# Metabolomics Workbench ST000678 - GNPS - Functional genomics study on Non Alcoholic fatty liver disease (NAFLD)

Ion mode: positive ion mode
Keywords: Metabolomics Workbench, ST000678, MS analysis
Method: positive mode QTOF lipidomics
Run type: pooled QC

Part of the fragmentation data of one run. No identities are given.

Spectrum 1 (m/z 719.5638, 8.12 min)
      Mass     height
---------------------
  321.2104        100
  369.3550         66
  659.4678         52
  659.4926         51
  445.3786         42
  659.5237         38
  429.3864         20
  602.5820         15
  333.2195         11
   59.0620         10
  319.2035          7
  429.3441          4
  395.2387          4

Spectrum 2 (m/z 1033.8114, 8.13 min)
      Mass     height
---------------------
  643.5315        100
 1033.8148         58
  413.2649         34
  643.5643         10
  838.6713          4
  902.7038          4
  642.5701          3

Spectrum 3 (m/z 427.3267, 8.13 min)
      Mass     height
---------------------
  427.3299        100
  418.3275         18
  264.2690         12
  162.9465         10
  185.1225          6
  418.3092          4
  410.3626          3
  118.9286          3
   86.1016          2
  121.0979          1
  383.1829          1

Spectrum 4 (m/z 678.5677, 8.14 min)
      Mass     height
---------------------
  678.5735        100
  601.5233         16
  381.3088         14
  661.4562         13
  379.2865         12
  407.3247         10
  573.4955         10
  383.3096          8
  580.5345          7
  489.3942          7
  661.4836          7
  291.2390          6
  247.2119          4
  369.3561          4
   89.0607          4
  381.3395          3
  133.0840          3
  661.6599          3

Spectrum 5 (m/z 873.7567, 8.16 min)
      Mass     height
---------------------
  815.7029        100
  873.7545         21
  184.0729         14

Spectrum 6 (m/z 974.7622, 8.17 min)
      Mass     height
---------------------
  974.7509        100
  632.6348         45
  956.7536         43
  914.6875         17
  650.6500         10
  614.6318          8
  264.2694          8
  650.6317          6
  914.6528          5
  939.6791          3
  956.8098          2
  794.7011          2
  621.4833          2
  956.6882          1
  623.4923          1

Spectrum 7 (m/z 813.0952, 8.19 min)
      Mass     height
---------------------
  184.0713        100
  794.6507         30
  813.0875         12
  185.0746         10
  632.6323          9
  810.5878          9
  811.1051          9
  264.2724          7
  809.6205          6
  787.6790          6
  632.6130          5
  265.2744          3
  650.6267          3
  650.6627          3
  632.6616          3
  631.6218          3

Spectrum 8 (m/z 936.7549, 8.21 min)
      Mass     height
---------------------
  878.7036        100
  936.7477         46
  184.0730          6
  838.6924          3

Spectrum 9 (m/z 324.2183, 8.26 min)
      Mass     height
---------------------
  324.2141        100
  279.1590         73
  149.0216         69
  205.0914         17
  241.1795         12
  223.1200         10
  205.0805          9
  282.1893          7
  282.1519          5
  263.9866          4
   86.0969          2
   59.0537          2

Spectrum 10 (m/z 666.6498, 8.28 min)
      Mass     height
---------------------
  666.6432        100
  631.5685         51
  648.6304         14
  369.3430          9
  369.3241          5
  337.2755          5
  610.4065          4
  630.6073          4
  649.5666          4
   59.0624          3
  264.2739          3
  430.3894          3
  429.3608          3
  341.3061          3
  554.3366          3
  282.2821          3
  553.3172          2
  649.5997          2

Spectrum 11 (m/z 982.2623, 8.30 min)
      Mass     height
---------------------
  982.2637        100
  371.1018         16
  355.0703         14
  445.1211         12
  429.0901          7
  341.0190          4
  281.0519          4
  519.1387          2
  503.1099          2
  266.9986          2
  297.0828          1
  223.0626          1
  415.0410          1
  521.1257          1

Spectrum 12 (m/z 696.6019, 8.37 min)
      Mass     height
---------------------
  369.3514        100
  581.5404         66
  679.4277         26
  661.5590         16
  511.2422         15
  623.3661         11
  381.3158          9
  579.5303          8
  293.2121          7
  309.2791          6
  567.3033          6
  679.6530          6
  363.3037          5
  399.3271          5
  580.5453          5
  636.4905          4
  679.5762          4
  647.6269          4

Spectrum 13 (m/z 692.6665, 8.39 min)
      Mass     height
---------------------
  414.2690        100
  692.6619         82
  413.2653         58
  301.1400         36
  302.1434         32
  369.3509         10
  577.5146          7
  657.6278          7
  307.1837          6
  675.5327          6
   59.0634          4
  675.6331          4
  280.2556          4
  675.4428          4
  369.3706          3
  675.5723          3
  674.5994          3
  657.5811          3

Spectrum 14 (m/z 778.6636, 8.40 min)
      Mass     height
---------------------
  778.6537        100
  743.6244         59
  473.3285         18
  761.6445         12
  221.0457          9
  505.3797          8
  479.3795          8
  505.4032          6
  718.4749          6
  461.2886          5
  237.0397          4
  725.6130          3
  761.7112          3
  718.5302          3
  577.5198          3
  711.6509          3
  491.3217          3
  479.3594          2

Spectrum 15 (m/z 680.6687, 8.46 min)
      Mass     height
---------------------
  663.4539        100
  680.6650         80
  607.3898         34
  551.3291         22
  495.2625         19
  383.3163         10
  381.3022          9
   59.0621          8
  463.3808          5
  439.2040          4
  519.4459          4
  491.4125          3
  604.5999          3
  547.4661          3
  409.3310          3
  575.5042          3
  603.5381          2

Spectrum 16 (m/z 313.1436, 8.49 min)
      Mass     height
---------------------
  149.0226        100
   91.0556         51
  205.0884         33
  313.1432         31
  239.0803          4
  295.2268          3
  177.0885          2

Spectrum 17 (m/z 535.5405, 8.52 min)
      Mass     height
---------------------
  535.5340        100
  265.2763         11
  264.2672          9
  517.5397          8
  295.2841          5
  517.4936          3
  475.4669          3
  517.5156          2
  283.2838          1
  223.1692          1
  503.4915          1

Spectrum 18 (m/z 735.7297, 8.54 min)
      Mass     height
---------------------
  735.7396        100
   88.1126         15
  630.6132         15
  648.6221          6
  610.2624          4
  648.6542          3
  262.2559          2
   59.0637          2
  630.6407          1
  430.3900          1
  672.6420          1
  282.2762          1
  733.2675          1

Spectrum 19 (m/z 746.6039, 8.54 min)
      Mass     height
---------------------
  746.6004        100
  369.3511         26
  432.3547          8
  430.3381          6
  306.2803          6
  645.5959          3
  343.2272          3
  367.3254          2
  605.5505          2
  729.3762          1
  711.5480          1
  308.2924          1
  282.2834          1
  711.5658          1
  430.3688          1
  147.1192          1
  203.1712          1
  693.5631          1

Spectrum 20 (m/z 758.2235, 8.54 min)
      Mass     height
---------------------
  758.2240        100
  281.0515         25
  503.1092         20
  429.0896         14
  341.0182         12
  355.0713          9
  415.0374          8
  221.0833          5
  147.0647          3
  207.0310          2
  326.9654          2
  266.9986          1
  295.1044          1
  741.1993          1
  475.0022          1
  369.1221          1
  400.9838          1
  755.7990          1

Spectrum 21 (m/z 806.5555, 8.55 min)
      Mass     height
---------------------
  806.5633        100
  184.0750         12
  746.5887          8
  771.4570          6
  589.4946          4
  746.6200          4
  747.4692          4
  695.3187          3
  369.3465          2
  432.3565          2
  743.4487          2
  507.3992          2
  670.6174          2
  493.4152          2
  143.1599          1
  532.4161          1
  509.4010          1
  509.4360          1

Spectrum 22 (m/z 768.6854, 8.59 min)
      Mass     height
---------------------
  768.6880        100
  282.2791         19
   88.1122         12
  627.5183          9
  389.3019          9
  579.5358          6
  627.5590          4
  369.3421          4
  184.0712          4
  750.5217          3
   88.1250          2
  509.4247          2
  389.3229          1
  751.5107          1
  177.1089          1
  310.3073          1
  310.3232          1
  308.2878          1

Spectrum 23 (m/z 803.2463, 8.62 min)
      Mass     height
---------------------
  413.2668        100
  803.2550         90
  743.4596         15
  743.4380          4
   59.0610          3
  767.5132          2

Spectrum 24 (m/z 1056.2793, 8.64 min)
      Mass     height
---------------------
 1056.2786        100
  371.1003         15
  355.0706         12
  445.1201         11
  429.0875          8
  341.0186          4
  281.0508          3
  519.1368          2
  503.1083          2
  266.9980          1
  297.0831          1
  593.1591          1
  223.0634          1
  415.0403          1

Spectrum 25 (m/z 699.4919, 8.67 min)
      Mass     height
---------------------
  370.3537        100
  699.5003         86
  369.3512         63
  664.5732         18
  579.5355         12
  601.5290          7
  601.5060          6
  371.3588          3
  295.2217          3
  682.5760          3
  492.4677          3
  681.6546          2
  221.0816          2
  681.5786          2
  295.0947          2
  161.1331          2

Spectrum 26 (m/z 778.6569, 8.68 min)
      Mass     height
---------------------
  778.6633        100
  743.6225         57
  473.3285         14
  221.0483         11
  761.6365          6
  725.6229          5
  761.6763          4
  491.3373          4
  461.3042          3
  658.6267          3
  718.6261          2
  713.5760          2
  760.6777          2
  489.3180          2
  743.6841          2
  193.0172          2
  731.5886          2
  719.6104          2

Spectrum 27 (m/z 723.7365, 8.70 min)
      Mass     height
---------------------
  723.7354        100
  370.3549         70
  369.3523         52
  663.4556         29
   88.1125         16
  618.6193         11
  636.6309          7
  688.5891          7
  282.2794          6
  607.3941          6
  706.5045          5
  319.2260          4
  320.2265          3
  706.5967          3
  283.2830          3
  663.5062          3
  688.5443          3
  551.3421          3

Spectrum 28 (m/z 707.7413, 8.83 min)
      Mass     height
---------------------
  707.7430        100
  672.6641         37
  690.5786         20
  630.5295         15
  690.7010         14
  429.2598         13
   88.1109         12
  672.6050          8
  454.2210          6
  429.3864          6
  411.3488          4
   59.0625          4
  701.5356          4
  655.4722          3
  581.3450          3
  491.4043          3
  445.3548          3
  649.5684          2

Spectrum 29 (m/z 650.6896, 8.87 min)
      Mass     height
---------------------
  632.6346        100
  264.2682         43
  614.6255         16
  282.2791          8
  252.2682          5
  602.6266          4

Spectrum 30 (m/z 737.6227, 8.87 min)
      Mass     height
---------------------
  737.6167        100
   88.1127         35
  632.6392         30
  650.6544          8
  702.5759          8
   59.0621          4
  264.2662          3
  650.6278          3
  579.5338          3
  720.5856          3
  720.5355          2
  614.6184          2
  684.5553          2
  432.2805          2
  431.2801          1
  720.5050          1
  282.2933          1

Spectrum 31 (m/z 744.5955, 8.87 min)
      Mass     height
---------------------
  744.6033        100
  521.4525         21
  197.0798         15
  727.5911         14
  727.5505         12
  603.5365          8
  310.3032          6
  311.2912          5
  369.3482          5
  471.3538          4
  184.0660          3
  501.3758          3
  161.1283          2
  527.4053          2
  237.1208          2
  709.5416          2
  645.5099          2
  203.1831          2

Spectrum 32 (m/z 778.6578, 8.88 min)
      Mass     height
---------------------
  778.6617        100
  743.6199         73
  473.3254         15
  575.5007         11
  221.0468          8
  547.4778          7
  725.6229          6
  731.6118          6
  761.6213          5
  461.2872          5
  519.4423          4
  489.3138          4
  761.6823          4
  193.0168          3
   88.1131          3
  761.7509          3
  237.0444          3
  761.6473          2

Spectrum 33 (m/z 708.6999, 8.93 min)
      Mass     height
---------------------
  708.6954        100
  411.3448         20
  575.5043         18
  435.3463         16
   59.0622         10
  409.3309          9
  603.5323          4
  632.6334          3
  463.3768          3
  437.3635          2
  547.4687          2
  491.4097          2
  663.4514          1
  521.4625          1
  691.5820          1
  519.4391          1
  263.2351          1
  650.6326          1

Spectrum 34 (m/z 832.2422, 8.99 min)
      Mass     height
---------------------
  832.2434        100
  355.0711         39
  281.0515         13
  503.1097          8
  221.0842          7
  429.0896          7
  341.0186          5
  415.0372          5
  577.1293          4
  266.9996          3
  815.2180          2
  295.1017          2
  207.0318          2
  400.9867          2
  147.0647          2
  489.0577          1
  326.9675          1
  829.5803          1

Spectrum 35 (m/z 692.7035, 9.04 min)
      Mass     height
---------------------
  692.7009        100
  414.2706         99
  413.2691         62
  301.1385         31
  302.1440         15
  675.6768         11
   59.0630          8
  577.5083          7
  634.6656          5
  675.6508          5
  657.6541          4
  369.3528          4
  339.2887          3
  675.7026          3
  463.3572          2
  675.4484          2
  675.4777          2
  657.5685          2

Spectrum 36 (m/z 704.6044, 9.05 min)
      Mass     height
---------------------
  369.3515        100
  669.5663         39
  301.2134         10
  669.4825          7
  184.0697          5
  367.3378          4
  243.2066          4
  334.2063          3
  259.2470          3
  403.3402          3
  686.5617          3
  686.7012          3
  339.2850          3
  161.1301          2
  175.1484          2
  179.1830          2
  163.1518          2

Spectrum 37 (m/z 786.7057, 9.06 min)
      Mass     height
---------------------
  786.6957        100
  184.0703         12
   88.1132         10
  599.5115          4
  597.4864          3
  489.3893          3
  769.6332          2
  768.5610          2
  491.4113          2
  784.1553          2
  699.4984          2
  310.3194          1
  311.3073          1
  685.5596          1
  441.3801          1
  784.2131          1
  699.6122          1
  685.5311          1

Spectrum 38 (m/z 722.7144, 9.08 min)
      Mass     height
---------------------
  722.7103        100
  369.3524         25
  425.3603         22
   59.0619         12
  449.3620         10
  463.3835          9
  575.4989          9
  561.4972          8
  547.4696          6
  671.5741          5
  705.4882          5
  477.3899          5
  370.3533          4
  423.3435          4
  477.4068          3
  505.4128          3
  687.6378          3
  607.5674          3

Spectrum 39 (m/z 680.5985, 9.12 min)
      Mass     height
---------------------
  663.4537        100
  607.3904         28
  551.3307         19
  495.2680         17
  369.3532         16
  645.5631          6
  439.2085          4
  367.3331          2

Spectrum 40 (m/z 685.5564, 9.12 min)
      Mass     height
---------------------
  468.4130        100
  440.3799         73
  412.3501         64
  467.4085         49
  411.3458         42
  496.4427         38
  439.3796         35
  524.4771         30
  369.3508         21
  495.4398         17
  317.2090         14
  523.4725          9
  552.5038          7
  384.3192          5
  383.3161          3
  183.1713          2
  551.4987          2
  342.0097          2

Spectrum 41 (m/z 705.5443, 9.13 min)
      Mass     height
---------------------
  705.5512        100
  369.3649          4
  369.3434          3
  370.3411          3
  687.6407          2
  703.3502          2
  687.5648          2
  384.3192          2
  669.6885          2
  579.3577          1
   59.0603          1
  184.0714          1
  688.6644          1
  687.7054          1
  663.6136          1
  280.2626          1
  430.3639          1
  371.3545          1

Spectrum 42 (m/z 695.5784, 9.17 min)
      Mass     height
---------------------
  695.5787        100
  580.5415         48
  369.3498         34
  327.2357          3
  370.3591          2
  309.2407          2
  161.1318          1
  367.3365          1
  147.1168          1
  135.1155          1

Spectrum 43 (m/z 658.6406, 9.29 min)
      Mass     height
---------------------
  640.6313        100
  658.6449         25
  360.3517         15

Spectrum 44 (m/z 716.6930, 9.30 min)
      Mass     height
---------------------
  716.6893        100
  699.5891         14
   59.0624         12
  552.4970          6
  609.2547          5
  369.3543          4
  701.5624          4
  165.0929          4
  609.2791          4
  356.9913          3
  575.5018          3
  375.2886          2
  699.6309          2
  269.2316          1
  681.6545          1

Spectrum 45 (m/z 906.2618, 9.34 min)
      Mass     height
---------------------
  906.2614        100
  429.0894         32
  355.0705         21
  341.0183          9
  281.0511          8
  221.0838          6
  503.1078          4
  889.2319          3
  295.1030          3
  415.0373          2
  207.0318          2
  266.9991          2
  651.1469          1
  577.1289          1
  400.9843          1
  489.0557          1
  369.1218          1
  147.0646          1

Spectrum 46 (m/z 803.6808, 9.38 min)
      Mass     height
---------------------
  413.2678        100
  803.6852         97
  785.7582          9
  785.5938          8
  743.6210          6
   59.0616          6
  785.7279          5
  743.4542          4
  785.6733          4
  473.3333          3
  221.0465          3
  184.0751          3
  701.5806          2
  547.3948          2

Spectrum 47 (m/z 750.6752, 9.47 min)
      Mass     height
---------------------
  750.6769        100
   88.1130         17
  549.4885          4
  477.3919          3
  453.3953          2
  493.4212          1
  479.4137          1
  451.3750          1
  575.5082          1
  748.2801          1
  505.4210          1
  491.4118          1
  715.6089          1
  561.4852          1
  563.4930          1
  451.3963          1
  577.5251          1

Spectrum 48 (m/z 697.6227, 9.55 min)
      Mass     height
---------------------
  697.6260        100
  370.3510         15
  582.5514          9
  433.3685          8
  662.6697          5
   59.0624          5
  582.5305          3
  630.6504          3
  580.5509          3
  369.3891          2
  369.3538          2
  646.6673          2
  581.5154          2
  431.3101          2
  412.3441          2
  151.0770          1
  400.3724          1
  680.7059          1

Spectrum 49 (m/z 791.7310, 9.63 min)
      Mass     height
---------------------
  494.4301        100
  602.5220         70
  492.4132         65
  493.4252         63
  574.4919         56
  546.4602         38
  491.4096         38
  520.4434         37
  774.6731         36
  518.4290         32
  576.5076         27
  496.4455         22
  601.5214         20
  548.4763         20
  573.4872         20
  519.4430         19
  545.4562         17
  495.4413         14

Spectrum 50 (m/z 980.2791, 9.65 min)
      Mass     height
---------------------
  980.2834        100
  429.0900         18
  503.1101         15
  355.0714         12
  281.0518         11
  341.0191          6
  221.0841          5
  963.2547          3
  415.0381          3
  295.1040          2
  207.0313          2
  369.1218          1
  147.0648          1
  977.1508          1
  266.9986          1
  400.9848          1
  725.1662          1
  489.0560          1

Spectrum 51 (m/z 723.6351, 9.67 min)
      Mass     height
---------------------
  723.6334        100
  663.4644         16
  706.7102          3
   59.0617          3
  551.3306          2
  674.6738          2
  607.3976          1
  706.4805          1
  706.5009          1
  688.6664          1
  608.5695          1
  662.4628          1
  660.6321          1
  495.2520          1
  607.3775          1

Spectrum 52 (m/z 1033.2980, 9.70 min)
      Mass     height
---------------------
 1033.2931        100
  938.5723          4
   71.0615          4
  973.6552          3
  579.5339          3
  936.5649          3
   69.0477          2
  721.4828          1
  998.6997          1

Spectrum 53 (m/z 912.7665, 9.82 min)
      Mass     height
---------------------
  912.7711        100
  601.5203         73
  603.5344         32
  895.7417         23
  613.4829          4
  877.7319          3
  625.5206          3
  615.4940          2
  599.5075          2
  575.5046          2
  577.5250          2
  339.2896          2

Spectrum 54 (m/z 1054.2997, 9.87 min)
      Mass     height
---------------------
 1054.2985        100
  355.0701         21
  429.0892         13
  503.1088         12
  281.0511         10
  221.0837          6
 1037.2729          5
  341.0172          4
  577.1274          4
  415.0385          3
  295.1028          3
  369.1225          2
  207.0309          2
  147.0647          1
  266.9982          1
 1050.9337          1
 1021.2469          1
  400.9862          1

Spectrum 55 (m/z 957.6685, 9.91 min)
      Mass     height
---------------------
  957.6693        100
  899.7086         56
  823.6622          4
  875.7020          4
  939.8236          4
  612.5115          4
  875.7270          3
  913.7078          3
  939.8579          2
  339.2984          2
  623.4950          2
  611.4885          2
  875.6581          2
  954.7258          1
  922.7906          1
  897.5407          1

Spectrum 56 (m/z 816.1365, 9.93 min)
      Mass     height
---------------------
  543.4270        100
  545.4557         38
  516.5140         24
  577.5198         19
  135.0812         12
  517.4142         12

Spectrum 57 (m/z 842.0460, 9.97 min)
      Mass     height
---------------------
  547.4730        100
  543.4449         80
  543.4127         60
   88.1110         32
  537.5074         20

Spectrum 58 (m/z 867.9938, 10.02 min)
      Mass     height
---------------------
  523.4691        100
  850.7177         79
  579.5415         69
  850.7814         60
  549.4847         58
  595.4703         50
  579.5177         44
  597.4962         38
  595.5067         38
  580.5397         37
  523.4884         36
   88.1082         28
  611.8738         26
  611.9027         26
  578.5250         25
  564.8268         25
  547.4724         24
  612.8989         19

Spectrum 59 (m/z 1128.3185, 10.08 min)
      Mass     height
---------------------
 1128.3179        100
  429.0893         17
  355.0704         15
  281.0510          7
  503.1071          6
 1111.2957          6
  221.0840          5
  341.0175          4
  295.1034          3
  577.1251          2
  369.1216          2
  415.0370          2
  207.0312          1
  651.1502          1
 1124.7090          1
 1095.2584          1
  266.9986          1
  147.0647          1

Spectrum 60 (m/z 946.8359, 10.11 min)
      Mass     height
---------------------
  601.5195        100
  625.5203         56
  929.7614         37
  647.5045         32
  649.5200         29
  599.5042         18
  339.2893          9
  623.5048          8
  673.5190          7
  311.2365          5
  337.2738          4
  627.5333          4
  269.2271          3
  313.2606          3
  287.2369          3
  293.2257          3
  911.7495          3
  203.1783          3

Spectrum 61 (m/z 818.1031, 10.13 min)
      Mass     height
---------------------
  799.8084        100
  800.8126         75
  519.4689         40
  519.4400         40
  800.8346         25
  523.4607         20
  135.1177         10

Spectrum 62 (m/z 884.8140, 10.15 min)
      Mass     height
---------------------
  587.5039        100
  867.7458         67
  589.5192         65
  599.5042         60
  597.4907         35
  585.4866         35
  866.8291         20
  601.5171         16
  625.5207         14
  561.4858          8
  849.7351          8
  603.5326          8
  563.5051          7
  611.4991          6
  575.5013          5
  261.2213          5
  613.5217          5
  573.4897          3

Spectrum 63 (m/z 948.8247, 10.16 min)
      Mass     height
---------------------
  651.5341        100
  931.7799         92
  601.5167         63
  649.5191         53
  599.5031         43
  627.5269         20
  626.5195         18
  625.5201         14
  603.5272         14
  602.5185         13
  653.5503          9
  913.7701          8
  313.2534          7
  339.2905          6
  648.5095          5
  337.2756          5
  675.5314          3
  315.2702          3

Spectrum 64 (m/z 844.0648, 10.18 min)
      Mass     height
---------------------
  811.8615        100
  573.5109         63
  285.2490         59
  285.2264         44
  575.4832         21
  571.4778         21

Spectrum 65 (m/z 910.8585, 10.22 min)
      Mass     height
---------------------
  892.8526        100
  589.5214         32
  893.7610         30
  612.6056         21
  611.5065         13
  613.5196         13
  563.5052         11
  264.2686         10
  651.5363          9
  625.5198          8
  637.5186          8
  601.5198          7
  623.5046          7
  561.4931          5
  577.5187          5
  575.5041          4
  599.5042          3
  615.5348          3

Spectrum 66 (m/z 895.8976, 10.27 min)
      Mass     height
---------------------
  551.5080        100
  892.9597         95
  860.7142         80
  878.8024         74
   88.1111         54
  878.7039         42
  879.7366         38
  576.5086         38
  575.5017         37
  622.5117         37
  579.5345         37
  827.7127         35
  599.4921         33
  614.6144         32
  578.5155         32
   89.1158         31
  878.7377         30
  601.4998         27

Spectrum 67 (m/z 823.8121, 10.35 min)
      Mass     height
---------------------
  550.4917        100
  524.4759         69
  578.5236         63
  549.4883         54
  523.4732         41
  552.5075         28
  577.5196         26
  551.5042         14
  522.4585          8
  606.5530          6
  521.4580          4
  806.7318          4
  821.1352          2

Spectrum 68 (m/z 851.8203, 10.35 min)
      Mass     height
---------------------
  577.5114        100
  578.5157         95
  552.5020         60
  551.4966         56
  576.5085         49
  553.5111         40
  550.4922         33
  579.5269         30
  554.5140         29
  580.5279         25
  606.5446         14
  605.5431         13
  575.5039         11
  549.4838         10
  834.7538          7
  604.5414          6
  849.0627          3

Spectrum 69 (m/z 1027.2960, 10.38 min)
      Mass     height
---------------------
 1027.2871        100
  371.1054         29
  355.0703         25
  429.0927         18
  341.0126         17
  879.7123         12
  281.0479         11
  445.1106         10
  430.0783          8
  342.0160          6
  445.1391          6
  297.0819          6
  906.1079          6
  372.1041          5
  356.0729          5
  282.0464          4
  446.1260          4
  431.0799          4

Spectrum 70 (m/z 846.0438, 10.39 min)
      Mass     height
---------------------
  546.5670        100
  549.4976         50
  547.4647         50
  601.5295         26
  237.2354         22
  577.5222         17
  575.5261         17
  548.4790         17

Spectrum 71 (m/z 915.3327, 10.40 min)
      Mass     height
---------------------
  915.3355        100
  611.8807         60
  610.8737         56
  612.8867         39
  613.8921         15
  609.8679          7
  614.8958          2

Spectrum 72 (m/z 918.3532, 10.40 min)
      Mass     height
---------------------
  613.8906        100
  918.3516         81
  614.8986         29
  612.8849         28
  611.9305          3
  915.4137          2
  615.8972          2

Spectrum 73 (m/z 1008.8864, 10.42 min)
      Mass     height
---------------------
  102.1260        100
  604.5399         55
  603.5207         55
  601.5179         47
  602.5065         33
  907.7471         29
  874.8098         24
  575.4997         16
  601.5596         13
  603.5511         13
  601.5367         12
  990.9327         10
  948.7082         10
  874.7228         10
  602.5314          9
  948.7451          8
  880.7337          7
  577.5120          6

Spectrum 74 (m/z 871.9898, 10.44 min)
      Mass     height
---------------------
  575.4943        100
  574.4774         87
  599.5042         81
  601.5254         80
  839.8428         65
  854.7393         62
  573.4746         61
  576.4948         60
  574.6045         51
  573.5006         51
  599.4809         48
  601.4989         45
  854.7153         41
  576.5204         41
  603.5380         35
  588.6028         34
  855.7448         33
  575.5338         27
